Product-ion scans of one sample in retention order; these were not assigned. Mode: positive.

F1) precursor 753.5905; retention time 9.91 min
151.1135:69;
256.2392:69;
283.1984:62;
283.2646:185;
311.3077:51;
312.2858:55;
497.3586:51;
576.5764:54;
749.6420:119;
750.6621:55;
751.4868:143;
753.5897:9999

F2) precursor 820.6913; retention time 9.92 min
227.2012:1828;
229.1018:641;
255.2342:9423;
256.2366:1628;
283.2622:921;
309.2829:6074;
310.2837:1202;
311.2945:2350;
312.2954:614;
359.2925:774;
513.3365:988;
541.3830:761;
583.8943:681;
801.6663:668;
816.5206:654;
817.4944:788;
818.6932:4511;
820.6904:9999

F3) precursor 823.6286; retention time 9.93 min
83.0877:83;
173.1611:85;
200.1752:79;
227.1999:182;
228.1924:76;
255.2189:104;
256.2414:366;
309.2818:87;
311.2906:157;
313.2914:71;
770.0251:72;
819.6086:74;
819.6739:145;
820.5656:122;
820.6851:1017;
821.5979:78;
821.6880:923;
823.6269:9999

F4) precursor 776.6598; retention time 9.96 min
97.1052:131;
227.1997:1781;
228.2028:265;
255.2309:2934;
256.2406:283;
282.1368:119;
283.2631:1417;
297.2833:131;
309.2758:483;
311.2938:1786;
312.2976:233;
313.3094:134;
419.9380:113;
673.4808:116;
694.5865:176;
773.4977:137;
774.6467:242;
776.6592:9999

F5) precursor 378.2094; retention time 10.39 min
152.9956:597;
164.9866:735;
165.9726:884;
201.0157:1079;
227.1988:861;
266.9071:1079;
306.8563:746;
314.8523:861;
324.8908:654;
330.8233:654;
332.8611:700;
335.1660:3835;
337.1817:1148;
338.1834:1561;
353.1843:2629;
354.2010:632;
355.1930:9999;
356.1922:3720

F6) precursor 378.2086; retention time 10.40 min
113.9732:1053;
142.0052:1385;
153.0358:1316;
241.0549:965;
251.0328:912;
255.0921:1158;
314.1432:1965;
327.7794:1017;
332.8682:1000;
333.1436:2333;
335.1682:3982;
338.8495:1299;
351.1566:947;
353.1791:2439;
354.1776:1404;
355.1939:9999;
355.8222:895;
356.1959:3825

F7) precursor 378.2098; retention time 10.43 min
134.9872:1350;
149.0034:840;
165.0347:799;
201.0205:992;
208.8813:757;
214.0405:757;
255.0631:881;
269.0821:992;
311.8041:702;
335.1654:5068;
336.1759:744;
337.1804:1433;
351.1746:854;
353.1726:1267;
354.1839:1267;
354.8133:1377;
355.1934:9999;
356.1977:2314

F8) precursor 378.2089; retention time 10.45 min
155.0135:685;
165.9689:692;
227.2025:542;
276.8809:512;
313.1486:504;
314.8532:820;
331.1307:564;
334.1622:685;
335.1667:2881;
336.1702:1226;
337.1825:2121;
348.8127:512;
353.1867:925;
354.1906:730;
354.8188:542;
355.1937:9999;
356.1961:1828;
357.1925:873

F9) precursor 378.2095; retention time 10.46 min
177.0295:807;
187.0049:770;
243.0742:882;
310.1404:720;
314.1464:882;
315.1429:1167;
332.8654:882;
333.1606:2062;
334.8123:758;
335.1359:820;
335.1680:4162;
336.1689:2311;
351.1725:745;
353.1947:1689;
354.2036:795;
355.1945:9999;
356.1970:2162;
357.2111:1056

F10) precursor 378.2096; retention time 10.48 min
144.9925:2315;
159.9644:1125;
179.0542:916;
188.0115:1222;
208.8810:1816;
226.8953:1222;
255.0627:1093;
269.0775:916;
284.1072:964;
333.1537:2025;
335.1674:5400;
337.1848:2654;
338.1958:933;
351.1615:1881;
353.1789:3632;
355.1941:9999;
356.1931:3022;
375.2270:1174

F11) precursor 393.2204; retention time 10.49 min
134.9751:714;
139.0152:897;
149.0226:915;
158.9855:879;
165.0024:1117;
177.0196:806;
180.0685:915;
247.0620:714;
307.1444:897;
309.1491:897;
322.3961:732;
327.1562:861;
329.1778:3205;
345.1967:915;
345.8094:970;
347.1880:9999;
348.1935:1208;
365.2014:4304

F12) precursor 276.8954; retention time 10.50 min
95.0862:1089;
100.9400:1282;
159.9682:1315;
164.9904:1153;
169.9346:2403;
175.1157:1378;
186.9418:1218;
198.8963:1891;
209.9647:1346;
213.8857:2084;
213.9237:3620;
229.9375:1571;
232.9325:1250;
251.8838:1153;
253.8785:9999;
254.9494:1153;
271.8996:1603;
272.9937:1634

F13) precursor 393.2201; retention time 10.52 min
140.9604:1020;
155.0169:1240;
161.8698:1360;
167.0340:1120;
175.0112:1080;
205.0118:1000;
243.0649:1240;
252.2838:1040;
279.8196:1140;
307.1351:1440;
312.1648:1020;
327.1581:2320;
329.1683:1140;
347.1875:9999;
365.1967:3579;
366.2056:960;
368.9326:1280;
370.1991:2040

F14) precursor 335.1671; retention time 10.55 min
138.9832:2810;
159.9792:2248;
165.0326:1479;
168.0212:1568;
168.9960:1420;
172.9081:1213;
179.0570:1301;
197.8877:1627;
208.8836:1479;
226.8947:2988;
264.8742:1301;
266.9060:1243;
286.8803:1982;
291.8717:1272;
312.8755:1745;
314.1339:3254;
333.1503:5000;
335.1694:9999

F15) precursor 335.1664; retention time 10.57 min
164.9987:2362;
187.0026:1698;
204.9552:1476;
205.8473:1512;
216.0564:1771;
226.8909:1919;
227.1988:4021;
246.8623:1476;
264.8730:2176;
268.8654:1992;
282.8864:2768;
284.9279:1476;
299.7865:1587;
309.1310:2140;
309.8742:3579;
314.1480:1771;
333.1534:5239;
335.1671:9999

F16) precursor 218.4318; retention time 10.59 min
110.1036:3972;
113.9640:7046;
114.9724:4485;
122.0167:3717;
132.9945:4102;
141.9590:5382;
160.9839:4357;
168.9245:3717;
173.0013:3332;
190.0192:4868;
190.9833:4357;
194.9945:9999;
195.8724:4229;
195.9615:4485;
197.8898:3589;
199.0333:3459;
209.0668:3459;
212.9528:3332

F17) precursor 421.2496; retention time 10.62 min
131.0005:1265;
164.9989:1999;
207.0110:1402;
227.2020:1172;
255.0667:1471;
338.1865:2115;
339.1899:1379;
353.1799:1839;
353.7260:1149;
355.1960:2413;
356.1920:1954;
357.2138:2597;
373.2142:1356;
375.2192:9999;
375.3108:1288;
376.2232:1701;
393.2216:2023;
394.2310:1564

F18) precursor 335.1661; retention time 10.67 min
125.0104:2230;
148.9887:1808;
151.9910:2153;
173.8731:1961;
176.9861:1769;
226.8942:4807;
246.8022:3308;
253.0907:1731;
265.8967:2346;
271.8379:2038;
281.8690:3576;
286.8849:2768;
288.8919:1961;
309.1386:1808;
309.8680:2307;
314.1466:2961;
333.1548:1999;
335.1681:9999

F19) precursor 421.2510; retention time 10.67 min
76.0279:2081;
149.0148:2262;
154.0676:2262;
179.0559:2444;
215.9008:2081;
257.0871:2398;
264.9153:1946;
315.3104:2126;
331.1380:2307;
333.1528:2353;
335.1730:7060;
343.8029:2624;
353.1766:3664;
355.1938:8236;
356.1915:2262;
357.2064:6786;
364.8192:2081;
375.2163:9999

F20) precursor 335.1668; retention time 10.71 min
90.9475:1606;
116.9629:1909;
124.9689:1970;
167.0110:1484;
197.0598:1363;
234.8057:1545;
250.8449:1363;
253.8777:2121;
262.7970:1363;
282.8833:1545;
286.8821:2060;
296.8368:1424;
309.1352:1545;
309.8709:1455;
313.8527:2817;
314.1492:1576;
333.1481:3364;
335.1657:9999

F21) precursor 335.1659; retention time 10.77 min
92.0606:3643;
127.9925:4144;
134.9772:2786;
151.9951:3002;
162.8808:3573;
201.0400:3002;
206.0074:3715;
209.0338:2930;
214.8948:4716;
226.8913:5216;
269.8877:2858;
286.8819:3859;
291.1262:5643;
309.8608:4572;
314.1407:4214;
321.3582:3002;
333.1474:9999;
333.2095:3002

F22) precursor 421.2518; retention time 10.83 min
191.0220:1445;
201.0231:1387;
251.8610:1474;
278.8769:1387;
331.1327:1357;
331.2108:1534;
335.1672:3361;
353.1778:3244;
354.1789:1268;
355.1895:9999;
356.1946:2124;
357.2092:6635;
357.2834:1357;
373.2302:2685;
375.2198:5986;
376.8320:1327;
385.1576:1387;
393.2283:3423

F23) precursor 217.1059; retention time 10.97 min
100.0237:1551;
109.9909:1337;
114.9630:1120;
117.9427:1250;
123.0970:1509;
131.9700:1422;
132.0696:1897;
141.9556:1207;
144.0875:1120;
148.9959:1337;
151.9347:1982;
152.9415:2112;
176.9804:1207;
193.9885:1466;
194.9923:1207;
195.0156:2629;
206.9991:1337;
217.1060:9999

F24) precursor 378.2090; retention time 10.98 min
97.9657:573;
100.9671:920;
141.0000:1000;
147.9823:573;
213.0258:627;
227.0397:853;
243.0630:853;
257.0849:666;
269.0797:933;
315.8531:640;
332.8613:666;
335.1653:4094;
337.1843:2053;
351.1663:1293;
353.1878:1680;
355.1943:9999;
356.1986:3506;
378.2069:1013

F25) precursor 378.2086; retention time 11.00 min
138.9949:566;
149.0060:751;
173.9656:542;
176.0280:603;
184.0242:640;
199.0050:1010;
228.1995:763;
317.2468:554;
332.8560:616;
333.1584:751;
334.1562:628;
335.1647:3374;
336.1635:1699;
337.1825:1219;
353.1800:1994;
354.1820:640;
355.1948:9999;
356.2020:2081

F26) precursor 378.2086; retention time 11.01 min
160.9871:1091;
183.0085:1398;
207.0807:1337;
227.2004:1981;
255.0779:952;
314.8639:1152;
330.8714:876;
333.1446:2196;
333.1781:1198;
335.1677:6049;
336.1670:1351;
337.1812:1920;
351.1572:2196;
353.1812:1920;
354.1828:1521;
355.1451:998;
355.1934:9999;
356.1990:2964

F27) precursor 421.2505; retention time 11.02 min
89.0630:1907;
170.0009:1985;
171.1415:1750;
201.1174:1712;
207.0799:1673;
257.0377:1401;
277.1150:1867;
283.0961:1517;
305.8568:1556;
328.3563:2024;
335.1656:3813;
337.1874:2257;
355.1948:7704;
356.1923:2607;
357.2131:2062;
373.8405:1556;
375.2224:9999;
393.2160:3112

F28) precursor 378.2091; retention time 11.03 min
134.9880:740;
139.0123:466;
140.9978:456;
241.0602:612;
299.1462:493;
320.8715:484;
323.0595:584;
332.9073:466;
333.1648:895;
335.1678:2529;
336.1707:1096;
337.1846:1260;
348.2639:521;
351.1757:703;
353.1922:666;
354.1819:456;
355.1921:9999;
356.1971:2776

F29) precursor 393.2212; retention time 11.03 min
141.9631:2119;
149.0226:1822;
155.0143:3899;
173.0000:1907;
189.0351:2033;
232.0130:1949;
255.0706:1864;
272.9062:1949;
310.1484:2287;
327.1588:8769;
329.1697:2541;
330.1837:4111;
335.1544:2500;
345.1933:2119;
347.1846:9618;
365.1551:2033;
365.1981:9999;
366.2123:2203

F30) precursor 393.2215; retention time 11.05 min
113.9662:2291;
149.0249:2632;
155.0108:2167;
165.0346:1672;
255.0768:1424;
260.8775:1393;
272.9171:1238;
277.8178:1332;
281.8221:1424;
297.1172:1640;
327.1670:1765;
329.1740:4860;
330.1876:3962;
347.1914:9999;
348.1835:3962;
353.0992:1888;
365.1946:8573;
370.1936:1485

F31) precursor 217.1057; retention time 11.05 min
109.0964:755;
115.9556:912;
125.9651:1163;
131.9279:755;
132.9953:1698;
147.9797:1604;
156.1777:1415;
169.9486:1069;
176.9830:660;
184.8756:849;
212.9582:818;
217.1029:9999

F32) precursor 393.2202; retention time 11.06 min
106.9788:1266;
113.9622:1721;
141.0030:1291;
149.0209:5493;
152.9973:1417;
155.0204:1189;
190.9944:1316;
227.0308:1215;
266.0814:1266;
309.1334:1240;
326.1563:1468;
327.1562:2126;
329.1791:2202;
330.1855:2178;
347.1832:9999;
348.1875:2556;
365.2006:4177;
370.2007:1797

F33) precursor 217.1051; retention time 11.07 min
97.0993:931;
102.9476:1123;
113.9667:1178;
131.9684:438;
133.9281:575;
138.0456:1343;
143.0008:822;
148.9852:685;
151.9424:959;
153.9514:822;
174.9475:630;
176.0657:986;
187.2065:1398;
192.9997:767;
193.9777:1205;
205.9546:657;
214.9737:712;
217.1049:9999

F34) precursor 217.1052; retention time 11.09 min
92.8985:1843;
105.9351:1647;
106.9624:1255;
113.9629:1372;
114.9680:1451;
131.9712:1294;
133.9320:1059;
141.9646:1999;
146.9547:980;
147.9682:1490;
160.9527:1294;
169.9471:1294;
169.9765:980;
170.9767:1921;
173.9917:1804;
187.0064:1137;
203.9666:1333;
217.1027:9999

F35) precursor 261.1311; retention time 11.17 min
93.0454:762;
110.9886:544;
128.0591:526;
164.9817:472;
170.9439:1034;
198.9591:599;
205.0373:472;
212.8533:617;
213.9858:925;
214.9465:1434;
226.8897:635;
229.0145:980;
229.1548:726;
236.8964:653;
237.0611:544;
237.9438:472;
244.1750:581;
261.1299:9999

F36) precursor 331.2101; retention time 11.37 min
84.9568:651;
147.9425:651;
149.1338:728;
168.9276:613;
197.8966:671;
226.8985:632;
227.2003:651;
245.0486:671;
257.7977:1245;
259.0921:881;
265.2572:690;
286.9963:632;
298.0774:613;
308.9678:785;
318.0798:632;
326.2180:651;
329.1977:1073;
331.2133:9999

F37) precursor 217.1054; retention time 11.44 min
86.0944:1272;
93.0729:1306;
104.0086:928;
133.9422:1168;
151.9352:515;
160.1101:1787;
163.1442:1100;
182.1228:1134;
206.1030:1237;
208.1832:1237;
210.9754:1168;
217.1058:9999

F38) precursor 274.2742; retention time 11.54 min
83.0479:285;
102.0888:659;
102.9484:516;
142.0417:463;
165.0057:463;
177.1303:712;
189.0430:534;
209.9507:641;
215.0967:569;
216.0291:694;
227.1049:392;
253.8851:445;
255.2093:694;
256.2632:587;
274.2748:9999

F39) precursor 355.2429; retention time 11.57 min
91.0511:989;
92.0136:696;
97.1034:1371;
130.0925:1236;
170.9196:922;
249.9495:944;
256.0437:696;
293.1791:1011;
296.2604:764;
305.9030:674;
318.0383:809;
318.1620:652;
330.1555:787;
353.1166:696;
353.1604:1213;
353.1945:989;
353.2251:1393;
355.2473:9999

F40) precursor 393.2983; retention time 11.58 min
102.0524:561;
127.0748:762;
135.0006:919;
142.0780:1054;
149.0195:493;
160.9861:493;
167.0369:807;
183.0052:875;
195.1196:650;
255.1389:1031;
257.0533:1144;
277.0928:785;
287.8907:561;
337.2007:740;
347.1935:1166;
391.2019:1121;
391.3239:605;
393.2949:9999

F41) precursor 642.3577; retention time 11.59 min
81.0685:1034;
171.1389:1404;
173.0171:936;
193.0536:1010;
208.0153:1010;
208.0432:936;
222.1305:1207;
243.0232:1675;
249.0122:961;
268.0472:961;
286.0680:9999;
310.6933:985;
313.2700:1355;
339.2954:1699;
341.2998:961;
596.5275:1010;
624.3452:1675;
639.3360:2488

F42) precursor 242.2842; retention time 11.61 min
182.0766:954;
183.1485:992;
198.0027:1069;
242.2804:9999

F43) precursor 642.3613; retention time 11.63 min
117.0165:877;
127.0365:877;
134.0908:972;
140.9950:853;
162.0747:1256;
180.1152:900;
199.1510:995;
256.0283:948;
271.1460:877;
286.0691:9999;
287.0711:1279;
313.2801:1185;
335.0128:900;
401.3415:924;
404.0262:900;
623.4111:877;
639.3350:1374;
642.3676:1161

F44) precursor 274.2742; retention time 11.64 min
84.0806:456;
95.0736:684;
121.0377:442;
139.0744:470;
184.2063:242;
212.1034:299;
230.2257:384;
230.2494:854;
256.7208:584;
274.2756:9999

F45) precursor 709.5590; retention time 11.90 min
125.0003:386;
175.0732:208;
184.0728:2002;
185.0820:246;
189.0864:239;
255.2320:324;
283.2669:321;
313.2799:454;
416.3733:277;
516.5242:301;
534.5282:1250;
535.5297:396;
536.5264:294;
692.6480:249;
706.5669:215;
707.4453:321;
707.5954:437;
709.5598:9999

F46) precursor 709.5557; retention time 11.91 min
95.0823:200;
125.0031:273;
184.0718:656;
185.0833:183;
215.1026:153;
255.2297:167;
283.2628:232;
285.2484:150;
313.2775:678;
516.4936:172;
534.5199:610;
535.5286:221;
706.5471:202;
706.6035:213;
707.4442:150;
707.4985:159;
707.5762:276;
709.5576:9999

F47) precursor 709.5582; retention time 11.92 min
109.1008:182;
125.0039:249;
184.0713:547;
255.2302:173;
283.2625:235;
284.2638:170;
313.2746:279;
314.2741:288;
498.4845:162;
534.5248:1293;
535.5338:285;
536.4985:151;
565.5348:162;
706.6047:558;
707.4523:313;
707.5820:148;
707.6329:168;
709.5588:9999

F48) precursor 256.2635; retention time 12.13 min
88.0762:874;
95.0842:559;
102.0889:1119;
126.0988:1328;
149.1067:1084;
208.8879:1224;
209.0233:629;
210.8909:1084;
214.8937:1399;
221.8951:1853;
231.8944:1189;
254.1325:1714;
256.2602:9999

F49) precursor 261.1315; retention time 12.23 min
81.0676:1177;
190.8738:1013;
226.2635:1765;
236.7912:425;
236.8206:784;
250.8397:784;
259.2125:555;
261.1291:9999

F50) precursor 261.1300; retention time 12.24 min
81.0714:727;
87.0424:773;
88.0629:750;
98.1018:704;
137.1035:773;
155.0804:568;
214.0855:659;
217.8809:795;
220.8770:523;
226.8938:704;
236.8750:1387;
238.8867:704;
239.2036:1114;
249.8987:1205;
254.8894:1727;
259.1757:341;
261.1311:9999

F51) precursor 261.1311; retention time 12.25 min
80.9450:651;
108.9555:567;
114.9612:462;
205.0482:588;
208.8767:819;
214.8864:966;
226.8950:1155;
231.9007:735;
236.8764:483;
244.1610:714;
259.1193:525;
261.1278:9999

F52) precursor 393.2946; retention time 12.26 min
143.0940:870;
149.0252:2961;
167.0384:1490;
170.9136:642;
193.0891:662;
203.8748:683;
281.1801:1097;
284.1561:724;
304.8695:538;
333.2104:518;
338.8306:870;
352.8546:580;
353.0607:518;
359.2382:724;
375.1192:642;
383.2785:1077;
391.2046:724;
393.2950:9999

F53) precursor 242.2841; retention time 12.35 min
102.1132:851;
108.9550:699;
132.9572:590;
147.0661:393;
152.9695:655;
207.0654:415;
211.1980:1005;
217.8690:1332;
220.0273:568;
231.9034:2009;
239.0532:568;
242.2849:9999

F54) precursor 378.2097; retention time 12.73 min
81.0700:1794;
102.0554:1623;
115.9583:1666;
131.0124:1922;
154.9989:1965;
165.0336:1623;
188.8502:1880;
192.0374:1623;
222.9058:1922;
223.0329:2179;
227.2112:2093;
264.1095:1709;
324.4035:1623;
335.1708:4060;
337.1775:2307;
355.1883:9999;
356.1916:4743;
361.7573:1794

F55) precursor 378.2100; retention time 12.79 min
134.9859:1426;
152.9994:929;
155.0139:864;
163.0375:1037;
164.9993:1274;
184.9878:972;
250.0701:972;
285.9094:950;
332.8179:1123;
333.1474:994;
335.1706:3908;
336.1681:1231;
337.1846:1922;
353.1801:994;
355.1946:9999;
356.1906:1102;
356.2307:1231;
357.1926:1015

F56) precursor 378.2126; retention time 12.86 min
138.9833:2167;
140.9968:3708;
189.0365:2707;
203.0100:1792;
220.9708:1708;
227.0614:2333;
258.0862:1833;
269.0754:1666;
322.8028:1666;
333.1490:3083;
335.0365:1958;
335.1588:3999;
337.2114:2084;
340.7855:2042;
353.1803:6874;
354.1812:2167;
355.1928:9999;
356.2090:5624

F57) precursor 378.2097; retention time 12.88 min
123.1209:889;
141.8498:848;
143.0109:828;
168.9949:929;
186.8424:808;
227.2016:2081;
257.0830:990;
293.1903:889;
297.1596:990;
310.8711:1030;
332.8638:1152;
335.1660:2807;
336.1628:1010;
348.0001:848;
353.1830:1413;
354.1934:909;
355.1927:9999;
356.1985:2566

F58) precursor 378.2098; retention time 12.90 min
149.9437:976;
164.9173:956;
168.0278:936;
223.0267:956;
311.8210:1095;
332.8651:996;
333.1640:2112;
334.8071:976;
335.1701:5756;
336.1703:2231;
337.1757:2370;
352.9296:976;
353.1725:1235;
355.1938:9999;
356.1943:2849;
357.2067:996;
375.2202:1235;
378.2098:1175

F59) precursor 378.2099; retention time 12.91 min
141.1674:1341;
165.0364:2317;
176.9780:1250;
178.9743:1250;
190.8663:1677;
221.0242:2347;
283.1165:1341;
309.1358:1311;
331.2200:1433;
333.1679:1616;
335.1695:9999;
336.1603:1280;
337.1842:1708;
338.9924:1799;
353.1855:3261;
354.1855:1433;
355.1953:4177;
356.1871:1525

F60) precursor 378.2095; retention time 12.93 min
157.9954:677;
172.9872:831;
178.9206:630;
258.9329:738;
261.9369:677;
271.1058:646;
298.8625:662;
331.1862:677;
332.8845:662;
333.1601:1384;
335.1647:4384;
336.1717:1554;
337.1891:707;
338.1897:785;
352.9116:954;
355.1410:754;
355.1945:9999;
357.2041:785

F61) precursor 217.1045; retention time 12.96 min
109.1023:1012;
113.9610:1656;
131.9760:1656;
134.9934:859;
147.9675:1196;
169.9456:613;
174.9585:859;
178.1204:1963;
183.0186:1196;
185.0182:1442;
194.0135:1319;
203.9490:1012;
217.1031:9999

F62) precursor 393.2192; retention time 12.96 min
149.0193:3344;
149.9859:1423;
156.0151:1390;
167.0324:2086;
187.0116:1788;
252.0695:1357;
255.0936:1722;
303.2013:1821;
307.1440:1423;
307.3377:1821;
323.9994:1722;
325.1469:2749;
327.1559:1556;
329.1769:3774;
345.1812:1622;
347.1880:9999;
365.2052:2946;
370.1997:2683

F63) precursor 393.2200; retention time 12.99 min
148.9863:2396;
149.0219:3195;
156.9981:1501;
179.0527:2013;
199.0109:1501;
201.0333:2013;
225.0575:2044;
230.1572:1438;
295.8888:1470;
307.1267:2204;
322.3421:1373;
325.1408:1789;
329.1811:2236;
347.1861:9999;
348.8788:1373;
349.1810:1406;
366.1990:4824;
370.1996:2459

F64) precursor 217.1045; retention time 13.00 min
81.0692:989;
83.0859:1255;
90.9467:1141;
92.8989:1445;
95.0850:1977;
99.0406:1027;
132.9940:875;
133.9293:1330;
149.9861:1103;
151.9356:1787;
152.9924:837;
175.9666:837;
193.9414:950;
217.1066:9999

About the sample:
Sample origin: Homo sapiens
Acquired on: maXis
Material: feces (swab extract)
Extract: 90% ethanol
Data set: AMG 500 09202016
